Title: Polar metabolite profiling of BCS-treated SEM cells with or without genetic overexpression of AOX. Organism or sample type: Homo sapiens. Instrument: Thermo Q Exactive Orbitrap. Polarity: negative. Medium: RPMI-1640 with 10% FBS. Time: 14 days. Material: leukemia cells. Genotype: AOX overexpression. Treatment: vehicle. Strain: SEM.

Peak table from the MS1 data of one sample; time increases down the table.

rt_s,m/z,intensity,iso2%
554,131.035,1.4e6,-
554,117.008,8.2e5,-
554,332.076,6.4e5,-
554,354.064,5.9e5,-
554,437.020,5.1e5,-
555,389.013,9.2e5,-
555,334.076,8.8e5,-
555,226.018,4.5e5,-
557,662.103,5.0e5,-
557,220.179,4.2e5,-
558,540.053,1.4e5,-
558,534.959,7.1e4,-
558,551.067,3.8e5,-
558,543.060,3.0e5,-
560,549.057,8.0e5,-
560,176.089,6.1e5,-
560,409.042,2.4e5,-
561,358.996,7.6e4,-
561,272.089,6.1e5,-
561,333.067,3.0e5,-
562,550.060,1.4e5,-
562,381.026,6.4e4,-
563,131.046,8.4e5,-
563,339.959,5.0e5,-
563,487.200,2.2e5,-
563,566.045,2.1e5,-
564,571.053,1.8e5,-
564,529.084,9.9e4,-
564,161.046,5.4e5,-
564,128.007,3.5e5,-
564,289.029,1.9e5,-
565,533.059,7.8e5,-
565,572.002,1.2e5,-
565,274.000,9.6e4,-
565,258.985,8.5e4,-
565,331.032,7.0e4,-
566,306.985,1.3e6,7
566,364.991,1.1e6,10
566,535.074,4.7e5,-
566,190.036,4.5e5,-
566,373.027,3.0e5,-
566,436.023,1.8e5,-
566,541.023,1.8e5,-
566,501.216,1.6e5,-
566,339.200,1.5e5,-
566,330.980,1.5e5,-
566,390.016,1.5e5,-
566,557.058,1.3e5,-
566,438.023,1.2e5,-
567,277.056,6.7e5,-
567,188.056,6.6e5,-
567,119.035,6.5e5,-
567,197.006,3.6e5,-
567,161.009,3.4e5,-
567,139.023,2.8e5,-
567,595.011,2.5e5,-
567,407.064,1.7e5,-
567,249.150,1.5e5,-
567,233.030,1.4e5,-
567,247.045,1.0e5,-
567,269.213,9.5e4,-
567,261.073,9.0e4,-
568,390.036,4.9e5,-
568,581.017,1.0e5,-
568,461.075,9.8e4,-
569,392.052,6.0e5,-
569,254.991,6.0e5,-
569,88.004,3.8e5,-
569,349.041,2.8e5,-
569,361.022,2.6e5,-
569,262.018,2.5e5,-
569,278.998,2.0e5,-
569,795.008,2.0e5,-
569,139.004,2.0e5,-
569,113.036,1.2e5,-
569,432.976,1.2e5,-
569,231.972,1.1e5,-
569,335.079,9.7e4,-
569,567.029,9.6e4,-
569,489.069,8.9e4,-
569,366.971,8.4e4,-
569,275.092,7.9e4,-
569,306.007,7.8e4,-
569,460.077,6.6e4,-
570,387.067,1.9e5,-
570,345.059,7.9e4,-
570,315.012,6.4e4,-
570,257.981,6.5e5,-
570,408.059,6.0e5,-
570,398.002,4.9e5,-
570,533.058,4.3e5,-
570,310.022,3.5e5,-
570,353.009,3.4e5,-
570,323.062,2.3e5,-
570,95.980,1.9e5,-
570,389.034,1.8e5,-
570,365.994,1.7e5,-
570,259.985,1.6e5,-
570,627.985,1.5e5,-
570,453.015,1.4e5,-
570,398.997,1.4e5,-
570,682.131,1.4e5,-
570,237.124,1.3e5,-
570,311.014,1.2e5,-
570,418.980,1.2e5,-
570,362.993,1.2e5,-
570,260.992,9.4e4,-
570,407.044,9.0e4,-
570,567.067,8.8e4,-
570,265.083,8.7e4,-
570,330.047,8.5e4,-
570,302.052,7.7e4,-
570,275.041,7.6e4,-
570,249.025,7.0e4,-
570,292.067,6.8e4,-
570,243.062,6.5e4,-
570,399.078,6.5e4,-
570,350.976,6.2e4,-
572,589.026,3.1e5,7
572,425.038,1.2e5,-
572,103.040,8.2e4,-
572,426.058,7.4e4,-
573,257.981,6.9e5,-
573,213.981,5.7e5,-
573,115.040,3.3e5,-
573,157.087,2.4e5,-
573,327.033,2.3e5,-
573,167.005,2.0e5,-
573,154.015,2.0e5,-
573,145.051,1.9e5,-
573,108.042,1.8e5,-
573,339.057,1.6e5,-
573,137.024,1.2e5,-
573,471.026,1.2e5,-
573,138.014,1.2e5,-
573,201.981,1.1e5,-
573,388.032,1.0e5,-
573,241.145,9.3e4,-
573,144.111,8.5e4,-
573,464.991,8.4e4,-
573,227.165,8.2e4,-
573,141.092,7.1e4,-
573,365.054,6.7e4,-
575,121.029,9.5e5,-
575,104.035,6.2e5,-
575,80.965,6.2e5,-
575,136.040,2.3e5,-
575,169.016,1.3e5,-
575,423.039,1.3e5,-
575,372.971,1.0e5,-
575,166.044,8.5e4,-
575,133.087,8.0e4,-
575,307.213,6.9e4,-
575,409.098,6.7e4,-
576,545.080,7.3e4,-
576,74.025,4.3e5,-
576,305.051,3.9e5,-
576,165.019,3.7e5,-
576,409.008,2.0e5,-
576,321.046,1.8e5,-
576,407.027,1.8e5,-
576,425.003,1.4e5,-
576,390.997,1.3e5,-
576,161.036,1.3e5,-
576,159.066,1.2e5,-
576,166.014,1.0e5,-
576,77.028,9.1e4,-
576,133.014,8.5e4,-
576,123.015,8.2e4,-
576,127.040,7.9e4,-
576,265.057,6.9e4,-
576,223.046,6.8e4,-
576,294.993,6.5e4,-
576,405.029,6.2e4,-
577,353.054,1.3e5,-
577,331.055,7.6e4,-
577,337.041,7.0e4,-
577,356.976,6.3e4,-
578,152.060,1.4e6,-
578,344.060,3.6e5,-
578,134.049,1.7e5,-
578,316.084,1.1e5,-
578,246.023,1.1e5,-
578,294.083,1.0e5,-
579,390.080,2.2e5,-
579,168.028,7.2e5,-
579,315.081,6.7e5,-
579,147.043,3.6e5,-
579,197.995,1.7e5,-
579,372.038,1.3e5,-
579,276.072,1.2e5,-
579,157.051,1.2e5,-
579,232.082,1.1e5,-
579,337.063,1.1e5,-
579,319.048,1.0e5,-
579,294.179,8.9e4,-
579,407.045,7.4e4,-
579,360.026,7.4e4,-
579,331.047,7.0e4,-
579,184.001,6.6e4,-
579,249.061,6.4e4,-
581,174.963,1.4e6,-
581,175.035,1.0e6,-
581,175.018,9.1e5,-
581,175.088,7.6e5,-
581,71.014,6.0e5,-
581,570.997,5.4e5,-
581,138.986,5.2e5,-
581,175.037,4.9e5,-
581,116.007,4.1e5,-
581,390.048,3.4e5,-
581,534.121,2.5e5,-
581,366.068,2.3e5,-
581,347.043,2.1e5,-
581,206.030,1.9e5,-
581,217.016,1.8e5,-
581,344.048,1.6e5,-
581,349.058,1.6e5,-
581,426.936,1.6e5,-
581,172.958,1.6e5,-
581,363.038,1.5e5,-
581,302.051,1.5e5,-
581,551.068,1.4e5,-
581,381.048,1.2e5,-
581,173.082,1.1e5,-
581,389.013,1.1e5,-
581,232.946,1.1e5,-
581,193.008,1.0e5,-
581,211.034,9.7e4,-
581,322.078,9.0e4,-
581,321.000,9.0e4,-
581,260.992,8.6e4,-
581,265.020,8.5e4,-
581,337.012,8.5e4,-
581,424.054,8.1e4,-
581,197.913,7.5e4,-
581,389.052,6.9e4,-
581,155.108,6.4e4,-
581,333.077,6.4e4,-
582,112.988,6.6e5,-
582,329.112,3.8e5,4
582,146.040,3.2e5,-
582,320.063,1.4e5,-
582,220.147,7.4e4,-
582,425.086,7.2e4,-
582,233.030,6.3e4,-
583,350.073,1.1e5,-
583,435.078,6.6e5,-
583,380.047,1.8e5,-
583,186.953,9.5e4,-
583,86.025,8.7e4,-
583,200.174,7.6e4,-
583,351.094,7.1e4,-
583,138.015,6.7e4,-
583,245.039,6.4e4,-
585,130.051,4.8e5,-
585,154.027,4.6e5,-
585,535.026,1.8e5,-
585,261.073,1.1e5,-
585,102.020,1.0e5,-
585,199.097,1.0e5,-
585,112.040,8.5e4,-
585,93.001,7.1e4,-
585,749.184,6.3e4,-
586,137.041,1.3e6,-
586,134.047,2.3e5,-
586,228.064,1.8e5,-
586,88.040,1.7e5,-
586,114.019,1.6e5,-
586,131.082,8.3e4,-
588,312.085,7.2e4,-
588,168.043,1.2e6,-
588,89.024,1.0e6,-
588,78.959,7.6e5,-
588,122.985,5.6e5,-
588,280.035,4.0e5,-
588,152.012,3.3e5,-
588,242.080,3.0e5,-
588,218.035,2.8e5,-
588,95.962,1.9e5,-
588,427.125,9.1e4,-
588,174.088,7.6e4,-
588,159.030,7.3e4,-
588,198.060,7.1e4,-
588,205.035,6.6e4,-
588,133.014,6.4e4,-
589,392.096,1.1e5,-
589,548.189,8.5e4,-
589,143.108,9.3e5,-
589,245.062,2.4e5,-
589,98.025,1.7e5,-
589,226.048,1.0e5,-
589,96.009,8.4e4,-
589,733.186,8.2e4,-
589,167.035,7.5e4,-
589,111.020,6.8e4,-
589,164.035,6.8e4,-
591,257.981,1.2e6,15
591,351.057,1.2e6,-
591,364.991,1.1e6,-
591,306.985,1.1e6,-
591,393.048,1.0e6,-
591,359.042,9.7e5,-
591,112.988,8.1e5,-
591,175.033,6.5e5,-
591,175.018,6.0e5,-
591,534.122,5.6e5,-
591,374.041,4.7e5,-
591,175.086,3.6e5,-
591,129.056,2.4e5,-
591,550.116,2.2e5,-
591,138.986,2.2e5,-
591,358.046,2.1e5,-
591,174.965,1.9e5,-
591,358.091,1.5e5,-
591,302.051,1.4e5,-
591,178.992,1.2e5,-
591,308.981,9.8e4,-
591,361.022,8.9e4,-
591,211.001,8.1e4,-
591,177.040,7.9e4,-
591,184.038,7.9e4,-
591,148.994,7.6e4,-
591,426.937,7.4e4,-
591,253.002,7.4e4,-
591,260.992,7.1e4,-
591,163.061,6.9e4,-
591,128.007,6.8e4,-
592,374.086,2.6e5,-
592,300.049,1.8e5,-
592,187.098,1.3e5,-
592,161.036,9.3e4,-
594,145.014,1.1e6,-
594,123.999,6.9e5,-
594,136.040,2.2e5,-
594,197.057,1.1e5,-
594,364.070,6.5e4,-
594,141.056,6.4e4,-
594,267.072,6.3e4,-
595,502.992,7.8e4,-
595,686.125,7.1e5,-
595,507.061,6.8e5,-
595,251.024,2.3e5,-
595,153.990,1.2e5,-
595,689.128,1.1e5,-
595,147.023,1.0e5,-
595,129.030,8.4e4,-
595,138.014,7.6e4,-
597,508.054,3.1e5,-
597,307.065,1.3e6,6
597,197.979,2.0e5,-
597,197.977,1.9e5,-
597,473.081,1.8e5,-
597,193.035,1.3e5,-
597,382.080,8.7e4,-
597,154.003,8.3e4,-
597,197.912,8.3e4,-
597,226.083,7.7e4,-
597,249.061,6.3e4,-
598,525.036,2.1e5,-
598,177.092,1.1e5,-
598,172.010,9.5e4,-
598,300.036,9.0e4,-
598,199.134,7.8e4,-
600,83.014,7.8e5,-
600,475.066,6.8e5,-
600,197.996,1.6e5,-
600,236.037,8.0e4,-
600,489.075,7.6e4,-
600,187.061,7.0e4,-
600,466.988,6.3e4,-
600,261.061,6.3e4,-
601,364.991,6.5e5,-
601,363.033,5.4e5,-
601,257.981,4.9e5,18
601,394.052,1.2e5,-
601,307.988,7.6e4,-
601,431.076,8.0e5,6
601,381.044,3.1e5,-
601,191.010,2.1e5,-
601,129.014,1.3e5,-
601,675.073,1.2e5,-
601,135.045,9.2e4,-
601,717.066,7.4e4,-
601,168.984,7.4e4,-
601,100.988,7.1e4,-
602,381.046,2.7e5,-
603,147.023,2.3e5,-
603,413.066,1.2e5,-
603,154.014,1.2e5,-
603,163.113,8.6e4,-
603,567.117,6.8e4,-
604,145.014,1.3e6,-
604,127.999,3.2e5,-
604,100.012,1.6e5,-
604,147.077,1.1e5,-
604,135.945,9.6e4,-
604,426.041,8.5e4,-
604,585.128,7.7e4,-
604,242.176,7.6e4,-
